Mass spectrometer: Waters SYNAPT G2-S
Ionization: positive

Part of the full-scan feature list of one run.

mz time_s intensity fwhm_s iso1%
132.987 59 1.6e3 15 -
228.084 59 1.4e3 33 -
164.069 59 1.3e3 24 -
218.047 59 1.2e3 12 -
261.986 59 1.1e3 16 -
204.031 59 9.6e2 15 -
173.960 59 9.1e2 16 -
145.964 59 8.4e2 16 -
168.078 59 5.1e2 20 -
364.060 63 3.1e3 20 -
230.184 63 2.6e3 20 -
180.050 63 2.2e3 20 -
350.121 63 1.5e3 20 -
229.095 63 1.3e3 15 -
332.109 63 1.2e3 15 -
354.126 63 1.2e3 15 -
224.051 63 1.1e3 16 -
111.007 63 1.0e3 25 -
188.126 63 7.9e2 28 -
271.106 63 7.6e2 25 -
128.044 63 7.2e2 20 -
178.049 63 5.9e2 40 -
336.117 63 3.9e2 28 -
383.091 66 2.9e3 24 -
389.128 66 2.8e3 25 -
248.147 66 2.7e3 28 -
137.059 66 2.6e3 40 -
258.058 66 2.3e3 32 -
349.136 66 2.1e3 20 -
101.059 66 2.0e3 32 -
230.079 66 1.9e3 25 -
199.106 66 1.6e3 25 -
118.064 66 1.5e3 20 -
444.003 66 1.5e3 20 -
245.095 66 1.5e3 28 -
499.110 66 1.5e3 24 -
414.979 66 1.2e3 20 -
331.125 66 9.3e2 15 -
170.059 66 8.3e2 15 -
124.990 66 5.8e2 40 -
